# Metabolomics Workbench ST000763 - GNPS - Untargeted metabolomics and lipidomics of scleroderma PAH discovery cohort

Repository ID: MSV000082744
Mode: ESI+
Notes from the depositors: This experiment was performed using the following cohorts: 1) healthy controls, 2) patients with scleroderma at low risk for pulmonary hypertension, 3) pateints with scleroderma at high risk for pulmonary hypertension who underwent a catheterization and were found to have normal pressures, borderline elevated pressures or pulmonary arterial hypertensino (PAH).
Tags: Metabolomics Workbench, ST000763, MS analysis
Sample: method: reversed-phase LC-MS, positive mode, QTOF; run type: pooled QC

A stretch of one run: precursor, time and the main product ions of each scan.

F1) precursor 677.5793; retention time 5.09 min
peaks = {124.9995: 23, 184.0737: 999, 185.0764: 364, 186.0778: 158, 659.5399: 42}

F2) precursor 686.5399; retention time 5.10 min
peaks = {125.0034: 20, 184.0738: 424, 474.4694: 44, 492.4718: 46, 514.4579: 250, 638.4247: 62, 638.4536: 387, 645.2983: 35, 656.9799: 106, 675.5443: 999, 686.5338: 505}

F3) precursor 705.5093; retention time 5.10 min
peaks = {100.1130: 248, 101.1096: 105, 104.1082: 34, 124.9997: 83, 184.0722: 999, 675.5549: 70, 675.9695: 210, 688.3991: 53, 697.5161: 125, 697.5435: 36}

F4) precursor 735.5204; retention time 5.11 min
peaks = {184.0738: 232, 185.0769: 71, 186.0797: 37, 552.4731: 41, 617.1847: 77, 638.4420: 50, 638.4648: 34, 676.4693: 39, 676.5491: 153, 677.5513: 999, 697.5284: 107, 705.5136: 81, 735.5314: 450}

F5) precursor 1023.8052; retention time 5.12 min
peaks = {184.0726: 240, 184.0823: 207, 403.3718: 79, 501.4874: 118, 518.4967: 117, 519.4845: 105, 519.5123: 90, 536.5053: 122, 537.4905: 91, 638.4713: 199, 675.5466: 936, 681.5440: 206, 697.5170: 584, 697.5510: 104, 698.5447: 312, 699.5542: 69, 843.5962: 343, 989.4802: 41, 1005.6400: 375, 1005.6738: 470, 1023.8053: 999}

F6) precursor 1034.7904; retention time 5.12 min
peaks = {638.4506: 228, 639.4625: 37, 697.5256: 999, 697.5820: 39, 697.6330: 60, 698.5242: 61, 1034.8002: 685}

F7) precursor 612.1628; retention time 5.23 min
peaks = {207.0319: 141, 223.0641: 244, 265.0179: 22, 266.9995: 67, 281.0508: 999, 297.0825: 545, 299.0637: 74, 355.0692: 773, 371.1044: 44, 373.0827: 74, 595.1381: 237, 612.1625: 741}

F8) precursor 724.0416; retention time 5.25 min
peaks = {146.9816: 26, 500.4861: 26, 540.4761: 789, 541.4799: 280, 664.4683: 999, 665.4695: 474, 724.0421: 156}

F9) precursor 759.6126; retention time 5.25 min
peaks = {184.0739: 256, 701.5600: 999, 759.6075: 205}

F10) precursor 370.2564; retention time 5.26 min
peaks = {67.0550: 9, 86.0958: 11, 88.1149: 8, 93.0688: 8, 95.0861: 10, 100.1109: 17, 104.1068: 15, 118.9224: 41, 125.0066: 34, 133.1010: 10, 136.9311: 25, 162.9460: 249, 184.0677: 21, 222.0243: 55, 239.1422: 26, 252.1506: 14, 262.2531: 167, 266.1458: 19, 308.2600: 5, 310.1499: 10, 352.1995: 32, 353.2488: 32, 361.2495: 215, 370.2566: 999}

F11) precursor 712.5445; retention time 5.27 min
peaks = {59.0626: 34, 184.0740: 386, 262.2580: 20, 500.4792: 65, 518.4857: 57, 518.5178: 25, 529.4752: 34, 540.4761: 284, 653.4510: 20, 653.4774: 32, 664.4683: 396, 683.0248: 39, 701.5613: 999, 702.5652: 55}

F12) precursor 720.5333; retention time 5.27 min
peaks = {100.1132: 22, 415.1812: 22, 621.3466: 999, 720.5313: 144}

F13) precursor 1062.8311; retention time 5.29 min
peaks = {184.0744: 64, 540.4725: 19, 664.4667: 160, 699.5446: 55, 700.5380: 139, 701.5565: 720, 701.5903: 33, 701.6053: 22, 712.5481: 50, 723.5024: 56, 723.5395: 734, 724.5331: 112, 724.5570: 167, 725.5204: 79, 804.0521: 36, 1027.7393: 27, 1062.8195: 999}

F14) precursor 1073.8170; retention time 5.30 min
peaks = {540.4755: 30, 664.4632: 177, 723.5419: 999, 724.5461: 55, 1073.8147: 830}

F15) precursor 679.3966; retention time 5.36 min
peaks = {59.0629: 462, 184.0736: 999, 185.0759: 343, 186.0777: 99, 619.1745: 62, 621.3365: 131, 621.3617: 35}

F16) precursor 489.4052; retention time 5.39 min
peaks = {59.0627: 138, 165.0976: 12, 317.1042: 17, 418.1547: 26, 431.3448: 117, 471.4583: 27, 489.4065: 999}

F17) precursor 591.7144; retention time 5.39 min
peaks = {100.1126: 96, 492.5952: 213, 533.3526: 295, 591.7133: 999}

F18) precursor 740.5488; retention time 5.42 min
peaks = {88.0789: 112, 88.1127: 240, 100.1133: 67, 184.0726: 595, 294.2134: 63, 313.2718: 146, 350.3357: 69, 385.2915: 54, 459.2328: 59, 459.2524: 85, 557.5156: 303, 599.4921: 262, 641.5364: 194, 652.4514: 141, 652.4790: 258, 653.4324: 320, 680.4404: 120, 681.4478: 455, 681.5085: 271, 682.5332: 96, 709.5365: 171, 710.4871: 204, 711.4825: 73, 711.5458: 999, 722.5256: 148, 723.4155: 123, 723.5331: 206, 738.1735: 100}

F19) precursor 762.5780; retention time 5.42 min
peaks = {184.0730: 224, 689.5596: 50, 704.5215: 999, 762.5748: 750}

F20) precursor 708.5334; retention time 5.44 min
peaks = {88.1131: 29, 184.0723: 14, 250.2485: 6, 280.2658: 7, 455.7903: 17, 488.4799: 48, 506.4910: 86, 621.3132: 17, 649.4962: 16, 652.4545: 8, 668.4234: 10, 668.4410: 22, 678.9923: 73, 706.2629: 7, 708.5312: 999}

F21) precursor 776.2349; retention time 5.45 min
peaks = {147.0646: 17, 184.0721: 14, 207.0320: 24, 221.0846: 19, 223.0629: 89, 266.9986: 85, 281.0510: 234, 297.0826: 86, 341.0183: 209, 355.0703: 523, 371.1011: 568, 389.1102: 38, 415.0370: 46, 429.0880: 307, 445.1200: 314, 503.1070: 221, 519.1381: 82, 725.1683: 13, 741.1949: 235, 776.2298: 999}

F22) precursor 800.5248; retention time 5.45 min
peaks = {179.1026: 6, 184.0729: 99, 185.0743: 26, 219.1687: 10, 595.4721: 24, 600.5106: 6, 617.4501: 137, 701.5626: 5, 723.5228: 5, 741.4487: 176, 742.5341: 185, 744.4652: 9, 755.5217: 7, 797.5385: 7, 800.5259: 999}

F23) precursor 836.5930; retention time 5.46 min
peaks = {184.0724: 117, 651.5233: 33, 778.5352: 999, 836.5950: 257}

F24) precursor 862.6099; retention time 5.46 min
peaks = {184.0737: 124, 602.5168: 61, 775.5775: 29, 804.5506: 999, 862.6038: 213}

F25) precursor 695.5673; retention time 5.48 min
peaks = {185.0789: 11, 482.4965: 38, 488.4708: 12, 506.4963: 8, 512.5018: 97, 579.5278: 9, 580.5378: 251, 636.4958: 250, 678.5500: 10, 695.5663: 999}

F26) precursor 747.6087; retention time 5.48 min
peaks = {184.0728: 384, 689.5592: 999, 747.6025: 601}

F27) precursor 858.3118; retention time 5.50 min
peaks = {59.0629: 22, 83.0909: 7, 100.1123: 138, 184.0778: 9, 593.4425: 7, 675.4725: 7, 685.0519: 9, 711.5266: 6, 717.4447: 15, 730.5190: 12, 753.4997: 6, 776.5119: 46, 776.5446: 9, 798.4927: 21, 800.6030: 26, 827.4852: 6, 855.6211: 5, 855.7945: 5, 858.3118: 999}

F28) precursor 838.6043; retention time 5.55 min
peaks = {184.0733: 150, 753.5251: 155, 780.5561: 999, 838.6022: 394}

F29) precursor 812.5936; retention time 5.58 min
peaks = {184.0729: 188, 627.5344: 59, 752.5025: 21, 752.5241: 27, 754.5369: 999, 794.6049: 53, 806.5077: 32, 806.5307: 31}

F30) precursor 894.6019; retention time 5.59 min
peaks = {111.0914: 12, 184.0714: 62, 184.0875: 12, 185.0837: 8, 219.1696: 17, 551.3336: 20, 752.4830: 24, 752.5159: 35, 752.5276: 39, 806.5673: 32, 807.5597: 187, 809.4979: 90, 894.6050: 999}

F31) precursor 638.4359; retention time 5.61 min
peaks = {88.1128: 124, 223.0522: 27, 271.2113: 23, 279.1161: 34, 335.1785: 43, 453.1218: 36, 509.1835: 206, 565.2432: 90, 565.2651: 41, 621.3084: 999, 638.4276: 591}

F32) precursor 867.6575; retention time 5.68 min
peaks = {184.0731: 115, 768.5510: 26, 780.5506: 999, 807.5445: 35, 809.5812: 64, 867.6480: 132}

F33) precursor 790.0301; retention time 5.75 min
peaks = {86.0989: 25, 184.0726: 587, 185.0749: 124, 444.2270: 37, 595.4684: 32, 648.5043: 56, 703.5473: 23, 703.5675: 214, 703.5884: 23, 725.5704: 36, 726.5497: 47, 731.5161: 71, 756.5554: 129, 760.0343: 101, 778.5346: 166, 780.5201: 98, 780.5513: 270, 780.5773: 324, 781.5580: 999, 781.5983: 103, 782.5593: 419, 782.5824: 119, 782.6208: 25, 790.0350: 233}

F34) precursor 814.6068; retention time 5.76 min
peaks = {184.0734: 127, 756.5529: 999, 814.6062: 221}

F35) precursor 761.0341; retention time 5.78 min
peaks = {184.0726: 93, 185.0751: 15, 186.0748: 6, 373.1731: 6, 444.2173: 19, 462.8015: 16, 478.3285: 41, 503.3031: 8, 520.5083: 25, 524.3161: 86, 542.4990: 13, 597.4790: 9, 597.4954: 24, 603.3595: 7, 609.9303: 23, 632.9106: 35, 632.9314: 8, 652.4366: 19, 682.4469: 70, 703.5805: 218, 703.6320: 13, 731.5052: 7, 761.0385: 999}

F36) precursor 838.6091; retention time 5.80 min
peaks = {184.0731: 120, 780.5537: 999, 838.6077: 193}

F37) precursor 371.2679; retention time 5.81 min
peaks = {57.0733: 8, 67.0567: 9, 81.0728: 7, 86.0970: 16, 96.0892: 6, 101.0600: 8, 104.1093: 8, 111.0455: 10, 118.9196: 50, 129.0534: 14, 135.9220: 19, 136.9290: 14, 162.9459: 232, 184.0666: 14, 222.0195: 69, 236.2339: 26, 239.1382: 17, 240.0306: 10, 247.2476: 10, 264.2698: 129, 322.2364: 12, 354.3629: 6, 356.2531: 9, 362.2610: 291, 362.7614: 9, 371.2655: 999}

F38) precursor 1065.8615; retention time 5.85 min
peaks = {184.0706: 140, 542.4881: 80, 666.4702: 116, 703.5703: 999, 704.5851: 50, 714.5561: 44, 725.5546: 562, 726.5489: 91, 769.5362: 23, 783.5767: 26, 805.5600: 94}

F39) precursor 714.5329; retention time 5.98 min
peaks = {184.0725: 149, 573.4860: 999}

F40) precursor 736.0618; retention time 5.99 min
peaks = {86.0976: 6, 184.0741: 111, 185.0757: 32, 186.0735: 39, 475.7894: 9, 502.5003: 46, 503.4919: 18, 520.4939: 19, 520.5190: 9, 521.5138: 6, 522.5264: 54, 528.5132: 30, 529.5101: 9, 529.5346: 6, 546.5031: 6, 546.5295: 99, 547.5262: 19, 547.5443: 6, 552.5312: 117, 676.5215: 155, 677.5449: 14, 679.4769: 28, 690.4718: 14, 706.0025: 16, 706.4908: 11, 706.5235: 42, 706.5602: 18, 736.0555: 999}

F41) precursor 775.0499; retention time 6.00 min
peaks = {184.0758: 52, 475.8033: 14, 476.3206: 14, 478.3342: 15, 502.2955: 11, 502.3176: 26, 528.4991: 19, 546.5205: 43, 599.5092: 12, 616.1696: 58, 623.4954: 25, 623.5139: 12, 633.9213: 19, 634.9327: 21, 646.9404: 19, 708.4899: 22, 716.5446: 9, 716.5692: 13, 732.5502: 36, 733.5208: 9, 733.5427: 9, 745.4919: 18, 754.5250: 34, 754.5516: 21, 755.5229: 32, 755.5528: 14, 766.5321: 30, 775.0513: 999}

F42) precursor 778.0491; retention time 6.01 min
peaks = {184.0734: 483, 185.0770: 35, 568.5159: 76, 595.4649: 171, 636.4991: 43, 636.9158: 21, 645.4861: 54, 645.4968: 22, 668.5228: 55, 692.5033: 134, 693.4921: 34, 718.5190: 34, 719.4562: 101, 719.4745: 179, 726.5649: 23, 727.5648: 160, 727.5982: 34, 732.5513: 999, 748.0201: 35, 751.5636: 157, 751.5965: 82, 752.5917: 47, 754.5328: 23, 756.5463: 88, 778.0433: 916}

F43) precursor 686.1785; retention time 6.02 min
peaks = {207.0348: 56, 223.0610: 136, 267.0008: 85, 281.0527: 274, 297.0835: 146, 341.0202: 65, 355.0705: 791, 371.1037: 455, 373.0813: 39, 429.0872: 131, 431.1114: 16, 447.1037: 28, 686.1860: 999}

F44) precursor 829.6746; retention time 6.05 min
peaks = {146.9813: 29, 184.0729: 50, 624.5076: 94, 645.4865: 127, 646.4876: 825, 769.4787: 94, 770.4797: 999, 771.5687: 29, 829.6729: 96}

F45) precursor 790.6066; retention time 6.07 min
peaks = {184.0733: 279, 604.5335: 21, 605.5444: 42, 649.5181: 70, 732.5530: 999}

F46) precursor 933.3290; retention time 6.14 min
peaks = {100.1136: 45, 184.0706: 287, 654.5621: 342, 655.5500: 999, 656.5840: 571, 832.5575: 515, 832.5967: 869, 833.5648: 515, 834.5920: 258, 916.5895: 540, 933.3323: 953}

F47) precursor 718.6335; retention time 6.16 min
peaks = {125.0001: 31, 184.0734: 999, 185.0766: 240, 700.5823: 55, 716.2996: 21}

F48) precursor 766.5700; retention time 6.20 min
peaks = {184.0735: 172, 579.5310: 12, 580.5376: 22, 581.5414: 102, 623.5035: 36, 624.5045: 63, 625.5101: 445, 758.5680: 211, 766.5644: 999}

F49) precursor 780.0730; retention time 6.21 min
peaks = {146.9809: 23, 184.0736: 461, 185.0757: 49, 575.5046: 54, 597.4850: 282, 721.4739: 353, 758.5682: 596, 759.5683: 999, 759.6219: 25, 760.5745: 464}

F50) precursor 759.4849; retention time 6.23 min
peaks = {86.0975: 46, 124.9997: 103, 184.0724: 999, 184.8553: 32, 184.9604: 56, 185.0747: 366, 496.3397: 28, 497.3427: 46, 576.5063: 25, 757.1508: 164}

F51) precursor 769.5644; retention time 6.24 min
peaks = {184.0732: 273, 502.3298: 31, 575.4984: 37, 580.5388: 205, 597.4858: 112, 721.4775: 171, 758.5704: 999, 759.5699: 93, 760.5667: 41, 761.5842: 48}
